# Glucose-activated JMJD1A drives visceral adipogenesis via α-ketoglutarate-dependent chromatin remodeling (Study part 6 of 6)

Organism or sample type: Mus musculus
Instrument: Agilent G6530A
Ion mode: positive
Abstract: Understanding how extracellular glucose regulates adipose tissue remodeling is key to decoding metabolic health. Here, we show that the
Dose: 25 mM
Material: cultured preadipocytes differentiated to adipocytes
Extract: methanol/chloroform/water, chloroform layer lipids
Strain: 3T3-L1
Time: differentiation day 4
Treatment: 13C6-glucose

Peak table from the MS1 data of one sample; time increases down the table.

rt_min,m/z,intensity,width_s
18.80,177.115,3.0e2,7
18.80,327.080,2.8e2,15
18.81,130.158,9.7e2,4
18.81,732.791,5.8e2,9
18.81,890.848,3.4e2,13
18.81,297.245,3.3e2,10
18.81,241.212,3.1e2,7
18.81,327.075,3.0e2,7
18.82,580.637,8.7e2,9
18.82,252.190,7.0e2,9
18.82,365.359,5.6e2,15
18.82,311.315,3.2e2,5
18.83,207.159,4.5e2,17
18.83,255.232,3.9e2,11
18.83,203.122,3.4e2,3
18.83,320.201,2.8e2,25
18.83,472.431,2.8e2,7
18.84,237.181,4.2e2,26
18.84,282.280,3.9e2,7
18.86,102.127,5.3e2,35
18.86,167.108,2.8e2,4
18.87,165.075,3.2e2,6
18.88,109.100,4.2e2,13
18.88,413.265,3.9e2,11
18.89,209.202,6.2e2,12
18.90,130.160,1.0e3,45
18.90,312.325,8.6e2,194
18.90,203.127,3.6e2,11
18.90,300.253,2.8e2,14
18.91,101.070,4.8e2,8
18.91,205.143,3.8e2,27
18.91,202.145,3.6e2,9
18.92,147.065,3.6e2,35
18.92,472.430,3.2e2,5
18.92,125.069,2.8e2,17
18.93,165.080,4.5e2,7
18.93,132.103,3.2e2,6
18.93,404.233,3.0e2,9
18.94,448.285,4.1e2,16
18.94,123.052,2.9e2,9
18.97,252.190,7.6e2,7
18.99,426.366,6.1e2,200
18.99,401.291,4.5e2,15
18.99,415.307,3.5e2,8
18.99,113.060,3.1e2,15
18.99,297.240,2.9e2,7
19.00,282.276,4.3e2,15
19.00,168.123,3.3e2,11
19.01,269.213,4.5e2,31
19.01,329.159,4.4e2,48
19.01,367.373,3.2e2,27
19.02,202.144,4.5e2,7
19.03,281.214,4.6e2,8
19.03,255.230,4.0e2,20
19.04,248.164,4.6e2,10
19.04,207.163,3.8e2,7
19.04,327.075,3.3e2,7
19.04,102.130,3.2e2,6
19.04,143.115,3.2e2,25
19.05,252.187,7.7e2,17
19.05,141.114,3.4e2,6
19.05,214.218,2.8e2,4
19.07,365.361,5.6e2,6
19.07,165.076,3.6e2,8
19.07,128.107,3.6e2,11
19.07,127.081,2.9e2,9
19.08,115.077,4.2e2,7
19.08,219.172,3.2e2,6
19.09,284.292,5.0e2,7
19.09,109.075,4.0e2,7
19.10,241.173,4.6e2,72
19.10,850.783,3.1e2,26
19.11,122.096,5.9e2,7
19.11,235.167,3.1e2,9
19.12,848.766,3.0e2,26
19.12,177.112,2.9e2,4
19.12,239.147,2.9e2,9
19.13,237.183,4.0e2,8
19.13,269.219,3.5e2,5
19.13,924.011,3.3e2,42
19.14,281.210,4.1e2,8
19.15,188.130,4.8e2,3
19.15,122.092,4.1e2,7
19.16,365.358,5.1e2,21
19.16,420.232,5.0e2,82
19.16,129.055,3.9e2,17
19.16,111.047,3.8e2,7
19.18,396.351,4.6e2,80
19.18,101.068,3.5e2,7
19.18,411.397,3.5e2,19
19.18,128.110,3.2e2,3
19.19,280.162,5.3e2,31
19.19,202.144,4.4e2,15
19.20,172.150,7.5e2,8
19.20,269.213,6.4e2,20
19.20,419.314,3.4e2,26
19.21,253.212,3.4e2,8
19.22,362.338,2.9e2,4
19.23,854.057,4.3e2,47
19.23,205.071,3.3e2,5
19.23,203.121,3.1e2,5
19.23,139.115,2.9e2,14
19.23,168.123,2.9e2,31
19.25,185.115,5.3e2,42
19.25,284.295,5.0e2,9
19.25,934.873,4.3e2,19
19.25,401.286,4.1e2,24
19.26,188.129,5.9e2,14
19.26,347.244,3.1e2,15
19.28,169.083,2.8e2,5
19.29,960.889,3.7e2,12
19.30,144.102,3.0e2,9
19.31,372.255,7.4e2,177
19.32,693.995,2.8e2,6
19.33,207.165,5.5e2,4
19.34,114.134,3.0e2,23
19.35,125.100,3.0e2,7
19.35,227.200,3.0e2,6
19.36,339.345,6.2e2,20
19.36,128.107,3.5e2,18
19.37,284.291,4.6e2,8
19.37,281.210,4.5e2,11
19.40,165.077,3.7e2,8
19.40,107.070,3.3e2,28
19.40,437.345,3.2e2,5
19.41,248.164,4.6e2,34
19.42,153.091,3.0e2,7
19.42,203.124,2.8e2,5
19.43,280.160,5.7e2,17
19.43,255.232,3.6e2,8
19.43,127.082,3.6e2,15
19.44,163.133,3.9e2,21
19.44,168.036,3.7e2,23
19.45,448.288,4.2e2,26
19.46,205.141,3.4e2,9
19.47,122.096,5.3e2,9
19.47,854.057,4.3e2,47
19.47,127.110,3.2e2,7
19.49,282.281,3.8e2,6
19.51,183.089,6.0e2,55
19.51,448.289,4.2e2,15
19.51,149.062,3.3e2,4
19.51,139.118,3.1e2,32
19.52,362.340,3.3e2,24
19.52,404.235,3.0e2,27
19.54,372.257,5.4e2,4
19.54,269.211,4.8e2,13
19.55,237.183,4.2e2,11
19.55,401.292,3.9e2,13
19.55,127.113,3.7e2,11
19.55,107.073,3.2e2,21
19.56,284.294,5.0e2,15
19.56,255.232,3.0e2,6
19.57,205.069,2.9e2,11
19.58,241.211,3.2e2,11
19.58,850.773,3.1e2,7
19.58,165.077,3.0e2,7
19.58,297.248,3.0e2,5
19.61,419.318,2.8e2,3
19.62,415.306,4.2e2,2
19.62,133.088,3.2e2,11
19.63,122.093,5.0e2,6
19.63,114.091,3.7e2,13
19.63,205.143,3.1e2,6
19.63,155.109,3.0e2,6
19.64,185.118,4.1e2,9
19.65,369.350,8.8e2,18
19.65,282.281,3.5e2,11
19.66,207.161,4.7e2,19
19.66,297.244,3.6e2,30
19.66,129.055,3.5e2,15
19.67,401.287,3.4e2,3
19.67,253.211,3.2e2,6
19.67,389.265,3.2e2,5
19.68,226.195,2.8e2,7
19.70,419.311,4.1e2,7
19.70,132.103,2.9e2,15
19.71,185.115,5.2e2,29
19.72,288.288,2.9e2,19
19.74,122.091,3.8e2,8
19.74,401.293,3.6e2,4
19.74,848.758,3.1e2,3
19.75,249.206,3.2e2,13
19.76,854.065,3.7e2,8
19.76,101.070,3.3e2,12
19.76,168.119,3.2e2,11
19.78,203.123,3.9e2,15
19.78,127.081,3.7e2,24
19.80,396.353,4.6e2,11
19.81,127.115,2.9e2,7
19.82,128.109,3.6e2,7
19.84,202.144,4.9e2,5
19.84,367.374,3.4e2,26
19.85,237.184,5.1e2,9
19.85,280.160,4.8e2,15
19.86,347.241,3.0e2,8
19.86,253.211,2.8e2,6
19.88,281.213,3.2e2,13
